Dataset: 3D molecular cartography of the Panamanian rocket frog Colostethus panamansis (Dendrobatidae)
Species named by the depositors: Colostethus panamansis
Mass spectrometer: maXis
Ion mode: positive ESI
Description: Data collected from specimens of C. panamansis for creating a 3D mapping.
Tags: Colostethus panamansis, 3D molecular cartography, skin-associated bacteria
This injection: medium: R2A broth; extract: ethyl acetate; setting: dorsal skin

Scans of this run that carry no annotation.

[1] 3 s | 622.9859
peak 331.9538 / 12
peak 393.9699 / 22
peak 413.9749 / 12
peak 415.9718 / 16
peak 455.9855 / 21
peak 475.9940 / 20
peak 477.9887 / 37
peak 540.0053 / 100
peak 541.0106 / 11
peak 558.0162 / 34

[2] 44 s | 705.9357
peak 374.7113 / 6
peak 566.6787 / 6
peak 578.8582 / 7
peak 582.0079 / 12
peak 594.9844 / 6
peak 602.0317 / 24
peak 621.9898 / 7
peak 644.0117 / 100
peak 645.0042 / 18
peak 704.0323 / 6

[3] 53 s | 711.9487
peak 158.9632 / 16
peak 174.9392 / 19
peak 226.9499 / 100
peak 242.9239 / 85
peak 258.8971 / 27
peak 304.8949 / 35
peak 362.9255 / 26
peak 378.8971 / 32
peak 430.9156 / 19
peak 644.0124 / 81

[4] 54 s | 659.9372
peak 106.9518 / 17
peak 122.9246 / 39
peak 174.9346 / 30
peak 226.9508 / 64
peak 242.9239 / 100
peak 258.8992 / 52
peak 310.9124 / 17
peak 362.9229 / 16
peak 378.8958 / 21
peak 430.9132 / 15

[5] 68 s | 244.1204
peak 112.0798 / 9
peak 140.0729 / 22
peak 142.1022 / 7
peak 155.0804 / 30
peak 156.0810 / 18
peak 157.0957 / 25
peak 184.1094 / 15
peak 185.0914 / 100
peak 186.0947 / 23
peak 226.1417 / 8

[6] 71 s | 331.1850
peak 118.0853 / 94
peak 127.0858 / 15
peak 129.9945 / 6
peak 155.0800 / 60
peak 155.1068 / 9
peak 156.0885 / 8
peak 204.9316 / 6
peak 214.1292 / 100
peak 215.1303 / 14
peak 275.7742 / 5

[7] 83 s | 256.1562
peak 98.0588 / 17
peak 127.0861 / 10
peak 152.1068 / 13
peak 167.1149 / 37
peak 169.1328 / 72
peak 170.1348 / 9
peak 195.1132 / 91
peak 196.1173 / 13
peak 197.1275 / 100
peak 254.1629 / 12

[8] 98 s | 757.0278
peak 136.0625 / 100
peak 137.0629 / 7
peak 481.9857 / 5
peak 503.0473 / 5
peak 540.0170 / 10
peak 541.3998 / 7
peak 622.0280 / 62
peak 623.0338 / 11
peak 695.9280 / 5
peak 706.0147 / 8

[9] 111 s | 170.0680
peak 108.0843 / 7
peak 110.0593 / 5
peak 115.0532 / 6
peak 116.9981 / 10
peak 124.0708 / 7
peak 134.0589 / 100
peak 135.0620 / 7
peak 137.0437 / 6
peak 152.0710 / 17
peak 156.9916 / 5

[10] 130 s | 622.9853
peak 331.9533 / 12
peak 393.9698 / 23
peak 413.9768 / 17
peak 415.9714 / 14
peak 455.9871 / 21
peak 475.9932 / 21
peak 477.9888 / 43
peak 540.0062 / 100
peak 541.0089 / 12
peak 558.0168 / 34

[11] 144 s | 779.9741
peak 95.0091 / 15
peak 159.0067 / 100
peak 160.0078 / 12
peak 332.9698 / 7
peak 448.0154 / 8
peak 560.8749 / 7
peak 588.8678 / 7
peak 644.0104 / 30
peak 645.0089 / 7
peak 716.9203 / 6

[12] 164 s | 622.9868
peak 331.9534 / 9
peak 393.9699 / 20
peak 413.9771 / 12
peak 415.9720 / 15
peak 455.9882 / 18
peak 475.9931 / 20
peak 477.9887 / 34
peak 540.0059 / 100
peak 541.0076 / 11
peak 558.0171 / 30

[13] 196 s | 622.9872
peak 331.9533 / 10
peak 393.9673 / 19
peak 413.9738 / 12
peak 415.9698 / 12
peak 455.9863 / 20
peak 475.9922 / 22
peak 477.9865 / 34
peak 540.0042 / 100
peak 541.0063 / 12
peak 558.0151 / 30

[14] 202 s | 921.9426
peak 175.0337 / 72
peak 256.9763 / 80
peak 341.9172 / 66
peak 678.9726 / 69
peak 697.9805 / 64
peak 761.4048 / 85
peak 766.5767 / 60
peak 818.6505 / 78
peak 831.7471 / 67
peak 921.9357 / 100

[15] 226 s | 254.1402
peak 97.0050 / 7
peak 98.0870 / 8
peak 125.0706 / 11
peak 167.1198 / 32
peak 179.9646 / 7
peak 194.1274 / 42
peak 195.1118 / 100
peak 212.9189 / 8
peak 221.1119 / 7
peak 240.9605 / 11

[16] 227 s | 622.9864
peak 331.9539 / 11
peak 393.9687 / 19
peak 413.9753 / 16
peak 415.9737 / 12
peak 455.9870 / 16
peak 475.9937 / 19
peak 477.9903 / 38
peak 540.0057 / 100
peak 541.0090 / 15
peak 558.0155 / 34

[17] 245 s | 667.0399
peak 457.9856 / 3
peak 477.9835 / 3
peak 510.7369 / 2
peak 540.0067 / 12
peak 541.0145 / 3
peak 558.0226 / 3
peak 622.0281 / 100
peak 623.0300 / 20

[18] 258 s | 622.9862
peak 331.9528 / 14
peak 393.9713 / 22
peak 413.9779 / 12
peak 415.9743 / 16
peak 455.9878 / 18
peak 475.9931 / 20
peak 477.9882 / 40
peak 540.0058 / 100
peak 541.0086 / 14
peak 558.0162 / 31

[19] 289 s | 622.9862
peak 331.9525 / 13
peak 393.9687 / 25
peak 413.9751 / 15
peak 415.9710 / 15
peak 455.9870 / 20
peak 475.9927 / 24
peak 477.9894 / 39
peak 540.0058 / 100
peak 541.0072 / 11
peak 558.0154 / 33

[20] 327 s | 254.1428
peak 97.0734 / 5
peak 98.0596 / 10
peak 125.0703 / 14
peak 165.0739 / 6
peak 167.1178 / 23
peak 194.1039 / 6
peak 195.1115 / 100
peak 196.1143 / 19
peak 202.9670 / 7
peak 238.0238 / 6

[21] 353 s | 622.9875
peak 331.9533 / 14
peak 393.9695 / 20
peak 413.9788 / 15
peak 415.9717 / 14
peak 455.9889 / 18
peak 475.9908 / 26
peak 477.9894 / 38
peak 540.0050 / 100
peak 541.0095 / 12
peak 558.0175 / 30

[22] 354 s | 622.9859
peak 331.9521 / 16
peak 393.9683 / 26
peak 413.9766 / 14
peak 415.9720 / 12
peak 455.9893 / 21
peak 475.9936 / 26
peak 477.9885 / 39
peak 540.0057 / 100
peak 541.0113 / 14
peak 558.0171 / 35

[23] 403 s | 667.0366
peak 177.0483 / 3
peak 331.9508 / 5
peak 352.9619 / 2
peak 415.9679 / 3
peak 475.9805 / 4
peak 540.0077 / 11
peak 541.9978 / 3
peak 618.8920 / 3
peak 622.0302 / 100
peak 623.0369 / 23

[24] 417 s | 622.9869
peak 331.9556 / 11
peak 393.9730 / 19
peak 413.9772 / 14
peak 415.9731 / 12
peak 455.9876 / 19
peak 475.9962 / 21
peak 477.9938 / 40
peak 540.0100 / 100
peak 541.0128 / 14
peak 558.0201 / 31

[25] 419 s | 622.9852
peak 331.9511 / 12
peak 351.9601 / 14
peak 393.9706 / 23
peak 413.9755 / 17
peak 415.9709 / 17
peak 455.9863 / 21
peak 475.9930 / 23
peak 477.9904 / 36
peak 540.0059 / 100
peak 558.0153 / 33

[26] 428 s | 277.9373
peak 163.9404 / 10
peak 208.8990 / 23
peak 226.9168 / 19
peak 228.9092 / 9
peak 244.9229 / 21
peak 247.9149 / 10
peak 254.9210 / 9
peak 262.9329 / 100
peak 263.9279 / 17
peak 264.9281 / 10

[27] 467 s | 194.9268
peak 123.0812 / 9
peak 135.0426 / 100
peak 136.0480 / 28
peak 150.0698 / 9
peak 185.0131 / 11

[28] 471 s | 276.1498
peak 175.0861 / 33
peak 222.9567 / 22
peak 231.1512 / 23
peak 240.9639 / 82
peak 242.9482 / 28
peak 258.9746 / 100
peak 259.1440 / 38
peak 259.9751 / 33
peak 260.9507 / 74
peak 262.9383 / 33

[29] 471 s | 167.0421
peak 107.0711 / 7
peak 123.0779 / 7
peak 124.0692 / 8
peak 132.9736 / 8
peak 133.0128 / 34
peak 134.9921 / 9
peak 141.0107 / 9
peak 151.0225 / 100
peak 152.0231 / 12
peak 165.0991 / 6

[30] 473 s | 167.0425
peak 98.0603 / 14
peak 133.0155 / 30
peak 135.0056 / 8
peak 149.0432 / 25
peak 150.0455 / 18
peak 151.0232 / 100
peak 151.9811 / 8
peak 152.0772 / 10
peak 153.0206 / 9
peak 154.0744 / 14

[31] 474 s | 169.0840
peak 96.0797 / 69
peak 98.0607 / 46
peak 124.0777 / 19
peak 133.0123 / 27
peak 141.1007 / 20
peak 151.0230 / 100
peak 152.0231 / 17
peak 153.0050 / 33
peak 167.0582 / 19
peak 167.0806 / 18

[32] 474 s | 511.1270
peak 176.0516 / 5
peak 203.0765 / 23
peak 204.0851 / 4
peak 221.0833 / 5
peak 235.1131 / 3
peak 267.0756 / 100
peak 268.0809 / 11
peak 269.0693 / 5
peak 270.0798 / 5
peak 270.1928 / 8

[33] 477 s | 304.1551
peak 98.0649 / 10
peak 120.0776 / 18
peak 132.0796 / 6
peak 172.1145 / 8
peak 200.1075 / 7
peak 217.1316 / 50
peak 245.1263 / 100
peak 246.1291 / 7
peak 263.0869 / 4
peak 287.1522 / 11

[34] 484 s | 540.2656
peak 167.1549 / 50
peak 195.1473 / 43
peak 196.1523 / 9
peak 211.1447 / 10
peak 217.1184 / 100
peak 218.1190 / 14
peak 223.1450 / 75
peak 224.1449 / 9
peak 324.1898 / 25
peak 325.1898 / 12

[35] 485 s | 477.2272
peak 100.0413 / 18
peak 219.1084 / 19
peak 276.1644 / 21
peak 294.1718 / 60
peak 339.2297 / 22
peak 345.1351 / 18
peak 354.2061 / 20
peak 386.2085 / 18
peak 432.2028 / 100
peak 433.2065 / 23

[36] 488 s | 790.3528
peak 195.1283 / 22
peak 195.1491 / 34
peak 280.1632 / 42
peak 349.2281 / 32
peak 414.1969 / 39
peak 490.2592 / 26
peak 511.2472 / 100
peak 515.1141 / 22
peak 519.3137 / 23
peak 547.2863 / 27

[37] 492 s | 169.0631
peak 113.9522 / 6
peak 114.0413 / 12
peak 115.0538 / 100
peak 116.0561 / 10
peak 137.0714 / 6
peak 141.0524 / 20
peak 142.0627 / 22
peak 149.1038 / 6
peak 151.0288 / 15
peak 167.0514 / 5

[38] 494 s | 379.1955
peak 95.0854 / 8
peak 126.0935 / 8
peak 151.0761 / 28
peak 182.9719 / 8
peak 207.0134 / 9
peak 215.0233 / 7
peak 229.1538 / 100
peak 230.1546 / 24
peak 240.0262 / 8
peak 322.9672 / 8

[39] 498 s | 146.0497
peak 103.0592 / 76
peak 104.0481 / 100
peak 117.0521 / 46
peak 118.0629 / 64
peak 128.0464 / 99
peak 130.0580 / 44
peak 143.0665 / 49

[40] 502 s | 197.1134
peak 124.1115 / 47
peak 127.0862 / 8
peak 141.1389 / 8
peak 153.0646 / 16
peak 154.0736 / 100
peak 155.0786 / 12
peak 169.1335 / 31
peak 170.1362 / 8
peak 180.0984 / 10
peak 182.0832 / 20

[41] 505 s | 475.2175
peak 143.0670 / 5
peak 148.0527 / 6
peak 170.9944 / 7
peak 174.0869 / 10
peak 185.1021 / 6
peak 227.1357 / 13
peak 249.1197 / 100
peak 250.1231 / 16
peak 267.1202 / 7
peak 337.0732 / 6

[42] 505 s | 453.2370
peak 122.0720 / 5
peak 165.0249 / 5
peak 181.0980 / 15
peak 181.1338 / 16
peak 199.1449 / 7
peak 227.1386 / 100
peak 228.1390 / 9
peak 229.0477 / 11
peak 229.0973 / 17
peak 259.1120 / 8

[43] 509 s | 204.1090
peak 109.1083 / 5
peak 119.0357 / 15
peak 120.0809 / 12
peak 136.0615 / 100
peak 148.0630 / 21
peak 154.0783 / 5
peak 178.9290 / 7
peak 185.9288 / 8
peak 186.9310 / 8
peak 187.9109 / 5

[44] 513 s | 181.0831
peak 98.0627 / 13
peak 103.0571 / 31
peak 108.0798 / 14
peak 121.0659 / 64
peak 124.0776 / 14
peak 125.0713 / 100
peak 132.0816 / 13
peak 153.1062 / 29
peak 154.1006 / 14
peak 164.0252 / 13

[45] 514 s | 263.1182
peak 103.0547 / 11
peak 114.0533 / 28
peak 120.0806 / 100
peak 121.0637 / 11
peak 121.0858 / 14
peak 136.0704 / 20
peak 170.0674 / 71
peak 190.1201 / 12
peak 191.1279 / 11
peak 261.1208 / 21

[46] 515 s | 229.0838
peak 97.0728 / 2
peak 108.0444 / 3
peak 125.0705 / 34
peak 126.0733 / 4
peak 153.0997 / 11
peak 181.0538 / 2
peak 181.0974 / 100
peak 182.1009 / 11
peak 202.9706 / 2

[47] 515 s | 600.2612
peak 153.1361 / 50
peak 181.1324 / 53
peak 209.1283 / 64
peak 210.1284 / 11
peak 263.1358 / 100
peak 264.1393 / 17
peak 275.1351 / 11
peak 335.0896 / 16
peak 338.1707 / 38
peak 404.1756 / 9

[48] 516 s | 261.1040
peak 103.0544 / 9
peak 114.0543 / 31
peak 120.0814 / 100
peak 121.0838 / 15
peak 131.0669 / 3
peak 169.0618 / 4
peak 170.0684 / 51
peak 170.0979 / 8
peak 171.0688 / 4
peak 233.1276 / 4

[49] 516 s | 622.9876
peak 331.9542 / 15
peak 393.9698 / 22
peak 413.9768 / 16
peak 415.9722 / 19
peak 455.9845 / 20
peak 475.9946 / 26
peak 477.9880 / 41
peak 540.0067 / 100
peak 541.0073 / 12
peak 558.0168 / 35

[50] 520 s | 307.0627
peak 95.0613 / 31
peak 123.0788 / 50
peak 124.0857 / 46
peak 136.0377 / 36
peak 152.0561 / 24
peak 184.0053 / 38
peak 186.0325 / 31
peak 204.0407 / 76
peak 213.1132 / 26
peak 241.1105 / 100

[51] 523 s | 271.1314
peak 114.0989 / 7
peak 144.0464 / 8
peak 144.0864 / 8
peak 147.1156 / 6
peak 149.0811 / 6
peak 183.1445 / 14
peak 210.2228 / 6
peak 211.1424 / 100
peak 248.1279 / 6
peak 252.1391 / 6

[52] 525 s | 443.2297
peak 183.1107 / 40
peak 183.1447 / 5
peak 187.0491 / 3
peak 211.1431 / 100
peak 212.1472 / 11
peak 213.1458 / 3
peak 231.1158 / 8
peak 233.1243 / 49
peak 234.1248 / 6
peak 251.1342 / 16

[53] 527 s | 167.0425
peak 98.0250 / 8
peak 106.0658 / 8
peak 109.0868 / 9
peak 123.0884 / 9
peak 133.0138 / 50
peak 151.0225 / 100
peak 151.1028 / 8
peak 152.0223 / 29
peak 154.0091 / 8
peak 156.9937 / 11

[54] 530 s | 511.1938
peak 241.0312 / 15
peak 265.1178 / 9
peak 267.1104 / 100
peak 268.1113 / 16
peak 319.0956 / 15
peak 350.1816 / 10
peak 381.1480 / 13
peak 381.1795 / 11
peak 491.2136 / 11
peak 509.2196 / 23

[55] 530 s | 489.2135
peak 110.0706 / 6
peak 169.0652 / 4
peak 199.0728 / 6
peak 217.1347 / 19
peak 227.1250 / 4
peak 243.0842 / 4
peak 245.1266 / 100
peak 246.1299 / 20
peak 317.0586 / 5
peak 319.0945 / 5

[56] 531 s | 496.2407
peak 130.0649 / 81
peak 131.0686 / 9
peak 132.0775 / 9
peak 153.0678 / 8
peak 183.1487 / 18
peak 211.1442 / 19
peak 266.1116 / 28
peak 284.1390 / 100
peak 285.1414 / 15
peak 351.2068 / 11

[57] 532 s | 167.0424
peak 109.0301 / 7
peak 115.0025 / 18
peak 120.9741 / 9
peak 133.0132 / 35
peak 149.0457 / 14
peak 150.0921 / 10
peak 151.0227 / 100
peak 152.0258 / 20
peak 156.9935 / 15
peak 165.1023 / 10

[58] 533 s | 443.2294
peak 211.1445 / 13
peak 212.1483 / 4
peak 233.1252 / 100
peak 234.1319 / 12
peak 248.1246 / 4
peak 251.1354 / 42
peak 252.1369 / 4
peak 275.1223 / 3
peak 303.1186 / 5
peak 441.1820 / 2

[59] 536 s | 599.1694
peak 301.0704 / 36
peak 302.0732 / 6
peak 319.0822 / 2
peak 321.1301 / 100
peak 322.1342 / 14
peak 323.0600 / 3
peak 323.1406 / 5
peak 335.0433 / 3
peak 371.0669 / 4

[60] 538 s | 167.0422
peak 115.0035 / 6
peak 130.0636 / 5
peak 133.0117 / 32
peak 134.0146 / 6
peak 149.0434 / 10
peak 151.0214 / 100
peak 152.0287 / 10
peak 156.9998 / 7
